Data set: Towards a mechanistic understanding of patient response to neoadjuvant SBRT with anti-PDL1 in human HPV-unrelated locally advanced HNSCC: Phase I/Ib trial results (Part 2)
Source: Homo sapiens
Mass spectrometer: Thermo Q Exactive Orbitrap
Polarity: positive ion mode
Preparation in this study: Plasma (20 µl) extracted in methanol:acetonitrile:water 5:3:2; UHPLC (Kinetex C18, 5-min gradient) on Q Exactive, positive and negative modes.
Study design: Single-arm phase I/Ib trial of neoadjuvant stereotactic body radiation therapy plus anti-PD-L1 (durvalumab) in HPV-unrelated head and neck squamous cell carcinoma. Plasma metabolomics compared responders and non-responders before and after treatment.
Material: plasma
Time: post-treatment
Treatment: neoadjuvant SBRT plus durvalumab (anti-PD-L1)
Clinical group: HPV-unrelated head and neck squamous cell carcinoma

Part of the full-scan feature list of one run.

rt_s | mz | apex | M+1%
52 | 616.038 | 5.6e4 | -
52 | 248.149 | 4.5e4 | -
52 | 101.023 | 4.3e4 | -
52 | 702.888 | 4.2e4 | -
52 | 148.042 | 3.9e4 | -
52 | 445.975 | 3.7e4 | -
53 | 308.021 | 2.9e5 | 22
53 | 68.997 | 2.8e5 | -
53 | 202.118 | 1.3e5 | -
53 | 192.068 | 1.1e5 | -
53 | 152.034 | 1.0e5 | -
53 | 199.042 | 8.4e4 | -
53 | 189.039 | 6.1e4 | -
53 | 385.060 | 5.4e4 | -
53 | 207.050 | 4.9e4 | -
53 | 601.046 | 4.6e4 | -
53 | 374.108 | 4.6e4 | -
53 | 161.044 | 4.2e4 | -
53 | 165.055 | 3.5e5 | -
53 | 795.850 | 3.3e5 | 25
53 | 393.982 | 3.2e5 | 16
53 | 634.006 | 2.1e5 | 40
53 | 433.978 | 1.9e5 | -
53 | 435.977 | 1.8e5 | 41
53 | 631.007 | 1.7e5 | -
53 | 123.044 | 1.5e5 | -
53 | 446.974 | 6.8e4 | -
53 | 629.999 | 6.7e4 | -
53 | 119.049 | 6.4e4 | -
53 | 100.039 | 5.6e4 | -
53 | 536.956 | 4.7e4 | -
53 | 807.061 | 4.6e4 | -
53 | 647.026 | 4.6e4 | -
53 | 322.076 | 4.4e4 | -
53 | 384.987 | 4.4e4 | -
53 | 638.030 | 4.0e4 | -
53 | 188.055 | 3.9e4 | -
53 | 117.066 | 3.7e4 | -
53 | 125.096 | 3.1e4 | -
53 | 672.830 | 3.1e4 | -
53 | 212.008 | 2.8e5 | -
53 | 615.034 | 2.4e5 | -
53 | 621.004 | 2.4e5 | 21
53 | 328.983 | 1.8e5 | 23
53 | 427.981 | 1.7e5 | -
53 | 633.008 | 1.7e5 | -
53 | 426.982 | 1.3e5 | -
53 | 469.999 | 1.2e5 | 32
53 | 451.988 | 1.0e5 | -
53 | 235.092 | 8.5e4 | -
53 | 651.980 | 7.9e4 | -
53 | 535.949 | 7.6e4 | -
53 | 350.015 | 7.5e4 | -
53 | 599.057 | 6.5e4 | -
53 | 114.055 | 6.4e4 | -
53 | 349.017 | 5.8e4 | -
53 | 235.071 | 5.4e4 | -
53 | 162.076 | 5.2e4 | -
53 | 408.032 | 4.4e4 | -
53 | 359.008 | 4.3e4 | -
53 | 142.086 | 3.7e4 | -
53 | 241.154 | 3.3e4 | -
53 | 371.020 | 2.9e4 | -
53 | 127.039 | 2.7e4 | -
54 | 238.988 | 5.0e4 | -
54 | 305.967 | 1.6e5 | -
54 | 204.019 | 4.8e4 | -
54 | 154.518 | 4.1e4 | -
54 | 157.086 | 3.6e4 | -
54 | 434.979 | 3.4e4 | -
54 | 139.112 | 3.3e4 | -
54 | 335.986 | 3.1e4 | -
54 | 101.096 | 3.0e4 | -
54 | 97.065 | 2.5e4 | -
54 | 332.004 | 2.1e5 | -
54 | 446.004 | 1.0e5 | -
54 | 144.138 | 8.5e4 | -
54 | 324.128 | 8.2e4 | -
54 | 276.986 | 7.1e4 | -
54 | 201.955 | 6.8e4 | -
54 | 79.018 | 5.8e4 | -
54 | 142.123 | 5.7e4 | -
54 | 85.065 | 5.6e4 | -
54 | 112.520 | 5.5e4 | -
54 | 129.102 | 5.5e4 | -
54 | 221.492 | 5.2e4 | -
54 | 172.992 | 4.6e4 | -
54 | 220.994 | 4.6e4 | -
54 | 304.983 | 4.5e4 | -
54 | 619.974 | 4.4e4 | -
54 | 294.959 | 4.3e4 | -
54 | 172.152 | 4.2e4 | -
54 | 342.015 | 4.1e4 | -
54 | 158.081 | 3.8e4 | -
54 | 325.006 | 3.1e4 | -
54 | 173.128 | 3.0e4 | -
55 | 291.975 | 2.1e5 | -
55 | 488.879 | 1.1e5 | -
55 | 196.993 | 7.9e4 | -
55 | 162.149 | 7.7e4 | -
55 | 314.982 | 7.1e4 | -
55 | 235.003 | 6.9e4 | -
55 | 285.984 | 5.1e4 | -
55 | 329.034 | 5.0e4 | -
55 | 92.071 | 4.5e4 | -
55 | 238.001 | 4.4e4 | -
55 | 538.035 | 4.3e4 | -
55 | 307.024 | 4.0e4 | -
55 | 113.107 | 3.8e4 | -
55 | 85.028 | 3.6e4 | -
55 | 252.972 | 3.4e4 | -
55 | 127.075 | 3.6e4 | -
55 | 328.014 | 7.2e4 | -
55 | 304.998 | 4.3e4 | -
55 | 102.066 | 3.5e4 | -
55 | 293.973 | 3.4e4 | -
56 | 310.003 | 1.1e5 | -
56 | 304.024 | 3.9e4 | -
56 | 166.018 | 5.5e4 | -
56 | 170.010 | 4.0e4 | -
56 | 534.941 | 3.7e4 | -
56 | 169.013 | 3.2e4 | -
56 | 232.953 | 3.0e4 | -
56 | 291.951 | 2.8e5 | -
56 | 196.008 | 1.7e5 | -
56 | 243.986 | 1.1e5 | 25
56 | 153.002 | 7.0e4 | -
56 | 282.930 | 4.9e4 | -
56 | 283.919 | 4.3e4 | -
57 | 144.997 | 6.1e4 | -
57 | 167.017 | 4.6e4 | -
57 | 130.982 | 4.2e4 | -
57 | 152.003 | 7.1e4 | -
57 | 172.977 | 2.4e5 | -
57 | 240.987 | 9.8e4 | -
57 | 99.013 | 3.4e4 | -
57 | 384.965 | 2.4e4 | -
57 | 139.112 | 2.2e4 | -
58 | 224.039 | 2.2e5 | -
58 | 332.977 | 1.6e5 | -
58 | 219.966 | 1.1e5 | -
58 | 322.949 | 9.2e4 | -
58 | 214.003 | 8.0e4 | -
58 | 237.954 | 6.6e4 | -
58 | 154.997 | 3.9e4 | -
58 | 222.044 | 3.3e4 | -
58 | 324.945 | 3.3e4 | -
58 | 299.933 | 3.1e4 | -
58 | 70.013 | 2.6e4 | -
58 | 123.080 | 2.2e4 | -
58 | 281.922 | 1.3e5 | -
58 | 160.133 | 4.8e4 | -
58 | 264.964 | 4.0e4 | -
58 | 338.034 | 3.3e4 | -
58 | 127.087 | 3.0e4 | -
59 | 201.024 | 4.3e4 | -
59 | 112.519 | 4.2e4 | -
60 | 181.993 | 1.0e5 | -
60 | 158.977 | 3.0e4 | -
60 | 227.039 | 2.3e4 | -
60 | 193.989 | 2.1e4 | -
60 | 196.045 | 3.7e5 | -
60 | 179.093 | 3.1e4 | -
60 | 87.044 | 4.2e4 | -
60 | 163.075 | 2.2e4 | -
60 | 252.174 | 2.1e4 | -
61 | 127.075 | 3.6e4 | -
61 | 130.123 | 2.7e4 | -
61 | 269.088 | 2.5e4 | -
61 | 143.930 | 5.8e4 | -
61 | 262.038 | 3.3e4 | -
61 | 88.503 | 3.8e4 | -
61 | 276.144 | 2.7e4 | -
61 | 100.957 | 2.6e4 | -
62 | 99.014 | 4.4e4 | -
62 | 108.023 | 4.0e4 | -
62 | 113.107 | 3.0e4 | -
62 | 88.023 | 3.0e4 | -
62 | 126.055 | 2.6e4 | -
63 | 104.107 | 3.6e5 | -
63 | 112.519 | 5.3e4 | -
63 | 447.106 | 5.0e4 | -
63 | 145.035 | 4.4e4 | -
63 | 194.049 | 4.4e4 | -
63 | 313.998 | 3.7e4 | -
63 | 195.049 | 3.6e4 | -
63 | 227.200 | 2.5e4 | -
63 | 238.952 | 2.4e4 | -
63 | 139.112 | 2.2e4 | -
63 | 146.081 | 8.1e4 | -
63 | 96.515 | 2.7e4 | -
63 | 331.915 | 2.1e4 | -
63 | 194.117 | 7.6e4 | -
63 | 198.041 | 2.8e4 | -
63 | 157.994 | 2.6e4 | -
64 | 95.044 | 2.6e4 | -
64 | 154.050 | 1.0e5 | -
64 | 112.519 | 5.6e4 | -
64 | 121.966 | 2.6e4 | -
65 | 135.102 | 8.1e4 | -
65 | 128.071 | 3.6e4 | -
65 | 124.039 | 3.1e4 | -
65 | 531.922 | 2.4e4 | -
65 | 181.026 | 1.1e5 | -
65 | 199.029 | 1.0e5 | -
65 | 226.084 | 8.3e4 | -
65 | 174.953 | 7.7e4 | -
65 | 127.123 | 5.7e4 | -
65 | 98.060 | 5.2e4 | -
65 | 162.058 | 4.8e4 | -
65 | 193.965 | 3.7e4 | -
65 | 117.091 | 3.5e4 | -
65 | 128.019 | 3.5e4 | -
65 | 225.080 | 3.3e4 | -
65 | 234.956 | 3.2e4 | -
65 | 176.128 | 3.2e4 | -
65 | 198.052 | 3.2e4 | -
65 | 112.076 | 2.9e4 | -
65 | 295.988 | 2.8e4 | -
65 | 183.113 | 2.6e4 | -
65 | 142.987 | 2.5e4 | -
65 | 271.092 | 1.9e4 | -
66 | 102.034 | 3.6e5 | -
66 | 81.053 | 1.8e5 | -
66 | 218.138 | 1.6e5 | -
66 | 99.014 | 4.6e4 | -
66 | 159.113 | 3.7e4 | -
66 | 164.067 | 3.0e4 | -
66 | 224.988 | 2.9e4 | -
66 | 331.915 | 2.6e4 | -
66 | 77.999 | 2.6e4 | -
66 | 219.976 | 2.6e4 | -
66 | 160.097 | 2.5e4 | -
66 | 96.961 | 2.2e4 | -
67 | 184.061 | 2.5e4 | -
68 | 194.096 | 4.1e4 | -
68 | 178.949 | 5.2e4 | -
68 | 99.014 | 4.9e4 | -
68 | 116.053 | 3.8e4 | -
68 | 199.169 | 2.3e4 | -
69 | 130.008 | 2.5e5 | -
69 | 143.997 | 6.9e4 | -
69 | 236.957 | 5.9e4 | -
69 | 232.980 | 5.4e4 | -
69 | 381.986 | 5.0e4 | -
69 | 226.073 | 4.6e4 | -
69 | 373.160 | 4.3e4 | -
69 | 337.014 | 3.5e4 | -
69 | 371.020 | 3.4e4 | -
69 | 347.012 | 3.3e4 | -
69 | 96.044 | 3.2e4 | -
69 | 197.992 | 2.7e4 | -
69 | 156.981 | 2.6e4 | -
69 | 230.989 | 2.5e4 | -
69 | 234.170 | 2.5e4 | -
69 | 97.040 | 2.5e4 | -
69 | 101.012 | 1.8e4 | -
69 | 82.537 | 1.5e5 | -
69 | 266.123 | 1.3e5 | -
69 | 486.864 | 3.8e4 | -
69 | 144.043 | 3.3e4 | -
69 | 266.086 | 3.1e4 | -
69 | 119.014 | 2.6e4 | -
69 | 124.039 | 2.5e4 | -
69 | 235.169 | 2.3e4 | -
69 | 125.038 | 2.3e4 | -
69 | 157.083 | 2.1e4 | -
70 | 156.997 | 2.9e4 | -
70 | 83.085 | 2.7e4 | -
70 | 531.922 | 2.5e4 | -
70 | 242.042 | 2.1e4 | -
70 | 100.510 | 3.2e5 | -
70 | 242.034 | 8.5e4 | -
70 | 83.068 | 6.7e4 | -
70 | 112.520 | 6.4e4 | -
71 | 140.951 | 6.3e4 | -
71 | 99.014 | 5.5e4 | -
71 | 155.974 | 3.3e4 | -
71 | 204.027 | 2.9e4 | -
71 | 83.536 | 2.7e4 | -
71 | 94.545 | 2.5e4 | -
71 | 149.988 | 2.4e4 | -
71 | 170.961 | 2.3e4 | -
71 | 250.147 | 2.1e4 | -
71 | 175.955 | 4.4e5 | -
71 | 172.956 | 3.7e5 | -
71 | 174.957 | 3.3e5 | -
71 | 346.009 | 3.0e5 | -
71 | 215.984 | 1.5e5 | -
71 | 324.217 | 1.4e5 | -
71 | 176.953 | 1.3e5 | -
71 | 177.952 | 1.3e5 | -
71 | 218.978 | 1.2e5 | -
71 | 213.983 | 1.1e5 | -
71 | 217.979 | 8.3e4 | -
71 | 188.978 | 5.1e4 | -
71 | 131.930 | 5.0e4 | -
71 | 349.007 | 4.9e4 | -
71 | 251.074 | 4.8e4 | -
71 | 168.999 | 3.9e4 | -
71 | 134.928 | 3.7e4 | -
71 | 254.067 | 3.4e4 | -
71 | 301.141 | 2.6e4 | -
71 | 161.128 | 2.5e4 | -
71 | 256.048 | 2.5e4 | -
71 | 232.953 | 2.4e4 | -
71 | 338.034 | 2.2e4 | -
71 | 200.012 | 1.8e4 | -
71 | 223.080 | 5.1e4 | -
71 | 163.075 | 2.7e4 | -
71 | 219.976 | 2.6e4 | -
72 | 222.081 | 6.7e4 | -
72 | 109.022 | 5.7e4 | -
72 | 127.972 | 3.2e4 | -
72 | 183.029 | 3.2e4 | -
72 | 303.920 | 2.1e4 | -
72 | 344.014 | 1.9e4 | -
73 | 167.013 | 3.3e5 | -
73 | 186.981 | 3.1e5 | -
73 | 144.957 | 2.8e5 | -
73 | 126.972 | 2.4e5 | -
73 | 87.092 | 2.2e5 | -
73 | 151.035 | 2.1e5 | -
73 | 94.045 | 2.1e5 | -
73 | 125.986 | 1.8e5 | -
73 | 201.008 | 1.7e5 | -
73 | 148.018 | 1.3e5 | -
73 | 171.034 | 1.1e5 | -
73 | 143.959 | 9.5e4 | -
73 | 145.134 | 9.3e4 | -
73 | 176.013 | 8.5e4 | -
73 | 154.967 | 7.9e4 | -
73 | 155.994 | 6.7e4 | -
73 | 100.967 | 5.4e4 | -
73 | 250.075 | 5.1e4 | -
73 | 141.102 | 5.1e4 | -
73 | 100.087 | 4.7e4 | -
73 | 244.154 | 3.8e4 | -
73 | 225.075 | 3.4e4 | -
73 | 133.930 | 3.3e4 | -
73 | 205.045 | 3.2e4 | -
73 | 101.096 | 2.7e4 | -
73 | 113.107 | 2.6e4 | -
73 | 83.037 | 2.5e4 | -
73 | 208.029 | 1.9e4 | -
73 | 182.029 | 4.1e5 | -
73 | 116.962 | 3.5e5 | -
73 | 123.040 | 1.3e5 | -
73 | 229.055 | 6.3e4 | -
73 | 253.074 | 3.7e4 | -
73 | 184.026 | 3.3e4 | -
73 | 133.101 | 2.9e4 | -
73 | 171.138 | 2.0e4 | -
73 | 121.971 | 2.0e4 | -
73 | 127.075 | 4.0e4 | -
73 | 155.991 | 3.0e4 | -
73 | 110.009 | 2.7e4 | -
73 | 354.041 | 1.9e4 | -
74 | 86.084 | 2.5e4 | -
74 | 367.991 | 2.3e4 | -
74 | 121.966 | 2.1e4 | -
74 | 120.024 | 1.9e5 | -
74 | 128.118 | 5.1e4 | -
75 | 111.092 | 5.2e4 | -
75 | 103.087 | 4.9e4 | -
75 | 126.055 | 2.3e4 | -
75 | 85.040 | 1.8e4 | -
76 | 99.014 | 5.2e4 | -
76 | 151.941 | 3.8e4 | -
76 | 220.051 | 2.2e4 | -
76 | 142.097 | 2.1e4 | -
76 | 91.050 | 2.5e4 | -
76 | 241.216 | 2.1e4 | -
76 | 142.987 | 2.1e4 | -
76 | 116.053 | 2.0e4 | -
77 | 132.957 | 7.9e4 | -
77 | 98.071 | 7.2e4 | -
77 | 187.008 | 2.3e4 | -
77 | 126.103 | 8.7e4 | -
77 | 99.014 | 5.2e4 | -
77 | 301.140 | 2.3e4 | -
77 | 78.999 | 2.3e4 | -
77 | 171.138 | 2.1e4 | -
77 | 252.174 | 1.6e4 | -
77 | 95.044 | 3.6e4 | -
77 | 100.112 | 2.3e4 | -
77 | 125.529 | 2.3e4 | -
77 | 116.082 | 2.2e4 | -
78 | 75.055 | 2.1e5 | -
78 | 164.006 | 2.6e4 | -
78 | 313.998 | 2.5e4 | -
78 | 342.015 | 2.3e4 | -
78 | 219.976 | 2.0e4 | -
78 | 143.082 | 1.8e4 | -
79 | 345.129 | 3.7e5 | 15
79 | 108.517 | 1.4e5 | -
79 | 328.102 | 1.4e5 | 20
79 | 131.082 | 1.4e5 | -
79 | 161.970 | 7.5e4 | -
79 | 116.972 | 7.3e4 | -
